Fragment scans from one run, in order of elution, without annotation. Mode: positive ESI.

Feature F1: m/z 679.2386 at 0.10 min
261.115	53
283.040	51
337.104	793
338.115	87
339.104	46
365.137	999
366.136	446
367.152	175
408.892	46
468.837	44
505.866	73
520.641	46
585.057	44
613.257	56
622.017	68
622.994	53
630.011	51

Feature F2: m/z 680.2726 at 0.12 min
337.108	736
338.105	106
338.287	53
339.138	47
365.136	999
366.136	293
371.053	45
391.103	57
404.941	45
416.051	45
462.974	41
479.551	65
495.557	45
496.502	49
502.745	47
581.787	45
585.061	43
598.641	47
622.031	63

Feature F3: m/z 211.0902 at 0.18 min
105.030	260
149.059	999
150.063	107
193.081	55
193.978	62
197.931	57

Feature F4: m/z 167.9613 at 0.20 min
84.954	999
102.967	256
105.958	177
120.978	46
125.983	412
127.023	52
143.994	373
144.995	53
145.030	71
162.004	197
163.042	104
167.963	145

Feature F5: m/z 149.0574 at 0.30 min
79.048	18
84.038	194
85.051	32
87.039	24
91.032	18
102.049	210
104.048	40
105.028	223
106.046	19
110.006	19
121.031	25
124.955	19
128.983	20
130.046	274
131.045	41
132.036	16
133.021	24
149.058	999

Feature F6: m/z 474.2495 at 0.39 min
86.093	104
105.028	61
132.099	999
133.107	44
163.073	288
243.098	42
337.113	137

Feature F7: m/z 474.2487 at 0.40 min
86.093	149
132.098	999
133.101	168
163.073	403
164.071	41
337.106	91

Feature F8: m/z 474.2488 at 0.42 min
86.093	269
132.098	999
133.094	46
163.074	298
164.081	64
267.161	40
337.108	61
371.194	44

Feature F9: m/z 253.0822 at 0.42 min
87.039	61
107.047	50
131.000	54
132.102	61
136.068	142
150.049	59
158.077	47
166.959	54
195.070	54
197.017	52
208.932	59
209.894	94
234.143	85
235.073	102
237.083	45
253.085	999

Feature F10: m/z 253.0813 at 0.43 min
87.041	69
95.057	55
95.080	55
101.053	49
105.029	82
115.949	55
123.065	49
123.945	55
139.045	162
153.983	85
156.183	69
164.930	49
170.128	63
174.970	47
194.045	49
194.075	93
195.959	85
202.090	60
204.014	49
221.117	63
233.001	88
235.067	137
236.932	47
253.084	999

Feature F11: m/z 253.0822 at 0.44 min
113.092	51
121.037	100
136.073	53
139.045	80
161.983	40
169.041	55
178.042	49
188.124	69
190.084	51
191.072	42
197.895	36
206.049	67
217.054	69
235.072	44
235.135	53
238.141	80
253.081	999

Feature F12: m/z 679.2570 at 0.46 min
277.045	51
284.053	46
337.103	532
338.113	101
365.134	999
366.132	142
377.984	51
409.461	60
413.059	41
417.041	43
437.816	48
463.010	53
510.044	50
518.222	51
519.251	44
532.218	85
537.991	43
546.124	41
622.036	115

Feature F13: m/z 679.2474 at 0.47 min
84.040	54
271.066	50
334.046	56
337.104	395
338.122	70
341.272	66
343.177	52
363.030	48
365.139	999
366.141	180
377.049	54
391.106	44
400.467	44
406.988	50
428.003	50
459.011	50
459.449	50
474.044	58
486.420	46
493.979	44
501.091	44
578.633	68

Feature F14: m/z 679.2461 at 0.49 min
329.923	47
337.105	860
338.111	103
341.125	40
341.883	42
363.750	40
365.139	999
366.140	285
398.969	45
415.684	64
455.991	44
458.507	45
460.565	56
473.016	44
477.518	49
505.908	49
528.983	42
532.080	40
541.889	44

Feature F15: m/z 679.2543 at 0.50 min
139.034	47
142.933	40
337.009	55
337.106	621
337.170	71
338.110	109
365.136	999
366.141	186
381.976	53
390.747	57
392.887	67
397.374	73
402.937	44
404.982	51
416.023	49
420.970	51
482.008	73
484.281	89
489.051	49
490.078	49
500.493	40
503.141	57
505.000	55
513.106	65
517.883	65
547.972	65
550.079	42
550.924	59
588.099	59
622.027	133

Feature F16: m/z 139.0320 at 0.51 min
95.037	65
95.972	53
113.025	65
115.998	98
121.037	145
122.021	92
139.034	999

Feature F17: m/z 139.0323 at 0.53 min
93.016	47
93.065	58
95.055	74
97.023	36
97.985	45
117.045	85
121.034	177
121.957	52
133.977	47
139.033	999

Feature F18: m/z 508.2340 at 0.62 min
120.079	176
131.044	50
149.057	89
150.054	56
163.072	53
166.085	999
166.125	92
167.068	78
167.090	114
185.016	53
233.067	45
245.134	70
275.941	92
279.081	47
285.170	53
289.096	64
320.029	59
330.077	64
337.106	293
364.951	64
381.987	89

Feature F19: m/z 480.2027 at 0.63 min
120.077	256
149.056	80
166.084	999
167.088	141
337.108	71

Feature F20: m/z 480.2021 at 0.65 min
120.076	334
166.085	999
167.088	163

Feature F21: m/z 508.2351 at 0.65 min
120.076	294
121.080	55
163.075	136
166.085	999
167.079	100
194.076	57
270.968	40
298.078	60
323.141	43
331.043	43
337.105	328
365.137	57
392.973	51
395.865	45
400.057	53
414.064	40
430.185	68
451.903	49
498.720	45

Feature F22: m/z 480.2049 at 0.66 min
120.075	190
121.078	41
149.061	42
166.084	999
167.087	44
337.104	111

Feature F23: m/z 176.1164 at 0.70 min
82.059	69
83.048	61
95.057	122
115.068	50
132.067	53
132.098	55
140.077	71
147.082	50
154.941	79
157.084	137
159.073	227
166.987	50
169.025	69
169.986	132
176.117	999

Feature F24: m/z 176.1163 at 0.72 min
84.922	42
94.061	62
111.075	84
113.063	79
129.087	91
139.005	52
147.991	54
149.106	52
152.953	49
159.071	106
171.082	91
176.116	999

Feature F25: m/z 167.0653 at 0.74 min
79.050	89
81.027	62
81.065	64
84.954	255
120.057	56
120.077	99
121.080	67
125.981	54
141.054	62
143.992	99
145.016	62
149.046	59
152.038	46
153.045	72
154.025	75
162.008	75
163.024	54
167.069	999

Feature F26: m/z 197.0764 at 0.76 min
91.052	76
108.010	92
125.022	90
136.902	90
138.068	104
149.977	56
150.978	76
159.068	81
169.042	67
173.000	59
182.987	59
189.959	70
190.960	162
197.078	999

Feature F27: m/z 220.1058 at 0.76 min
95.058	109
105.029	49
113.070	52
130.998	56
132.098	100
137.057	41
173.128	214
174.141	41
175.095	45
176.116	999
177.116	145
196.047	42
220.109	324

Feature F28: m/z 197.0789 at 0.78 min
79.049	61
99.041	57
112.024	67
123.039	57
145.021	70
149.955	86
153.090	80
155.100	64
161.101	70
167.069	54
168.090	86
169.152	57
174.971	51
187.126	96
190.954	70
197.077	999

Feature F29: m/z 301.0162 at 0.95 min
107.065	46
118.080	53
144.101	63
148.077	74
154.921	40
171.087	44
185.082	187
186.088	332
200.975	55
203.040	48
204.035	179
211.007	55
217.988	76
219.045	42
220.053	57
221.059	999
222.059	187
223.052	606
225.036	59
225.130	42
239.089	48
242.963	67
253.180	40
256.077	55
263.891	42
267.153	65
278.103	48
281.085	50
282.095	57
283.151	42
301.015	450

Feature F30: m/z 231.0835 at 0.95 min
117.949	183
134.010	250
144.957	173
145.039	221
164.906	211
183.969	221
188.114	749
195.095	269
205.037	288
208.981	192
213.076	221
215.021	202
218.062	269
231.081	999

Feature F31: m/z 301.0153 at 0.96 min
185.080	74
186.087	138
204.030	68
205.035	50
221.057	999
222.062	169
223.054	260
292.084	57
301.015	146

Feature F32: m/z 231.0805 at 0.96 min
105.030	97
146.961	78
151.074	100
158.072	78
171.061	85
176.973	93
188.111	156
190.981	59
193.912	74
203.005	67
212.974	82
231.080	999

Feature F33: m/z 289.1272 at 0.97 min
98.970	103
126.088	62
143.051	96
157.084	127
157.164	65
159.076	79
161.053	75
169.064	65
174.098	68
181.066	89
212.069	99
213.086	65
219.075	96
229.112	58
230.071	110
230.097	113
231.087	123
233.037	79
237.061	75
256.122	72
261.092	55
264.912	99
264.972	86
271.114	188
289.129	999

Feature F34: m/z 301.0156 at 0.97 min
105.027	41
157.081	82
185.079	45
186.086	158
221.059	999
222.062	143
223.054	153

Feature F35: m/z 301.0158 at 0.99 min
157.079	106
185.083	152
186.087	121
187.091	45
204.031	66
221.059	999
222.059	74
223.056	170
227.036	59
301.015	214

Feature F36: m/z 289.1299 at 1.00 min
87.037	75
105.028	47
157.081	388
161.060	54
174.089	54
179.006	82
182.082	47
185.055	37
186.088	100
201.040	47
205.200	61
206.968	91
212.071	149
219.058	65
228.019	51
230.080	415
231.022	51
231.085	40
234.970	65
243.017	49
244.091	82
258.096	51
271.106	77
272.156	44
289.128	999

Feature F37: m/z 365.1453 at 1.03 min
149.025	257
157.079	108
164.918	120
164.984	114
185.044	154
191.052	114
222.982	148
232.104	131
233.037	137
233.075	999
243.091	97
244.019	131
246.085	97
289.044	263
336.966	91

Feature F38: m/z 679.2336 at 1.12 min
177.112	50
235.057	90
277.061	58
333.168	40
337.106	665
338.110	70
339.102	53
362.912	65
365.135	999
365.355	58
366.137	484
368.150	40
387.076	78
400.819	65
426.885	65
429.965	50
453.027	75
461.954	58
476.725	45
480.014	40
488.020	55
494.964	58
517.919	60
518.128	48
556.080	43
559.026	50
586.989	83
594.608	48
605.771	40
622.024	48

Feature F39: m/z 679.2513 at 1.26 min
223.125	46
329.033	44
337.103	573
337.160	49
338.104	98
365.133	999
366.142	170
367.140	49
494.192	49
508.594	47
515.983	62
574.145	46
622.026	95
661.145	47

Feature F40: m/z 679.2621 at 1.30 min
256.992	55
337.109	638
338.108	178
339.112	42
341.188	46
349.985	46
365.136	999
366.143	218
367.140	53
388.905	55
397.962	75
419.925	42
436.393	77
451.027	44
470.986	42
503.877	44
512.855	44
517.417	44
590.857	55
601.934	51
622.013	77

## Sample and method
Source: Homo sapiens
Instrument: maXis
Material: skin
Clinical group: healthy
Study: DrugMetabolism
Keywords: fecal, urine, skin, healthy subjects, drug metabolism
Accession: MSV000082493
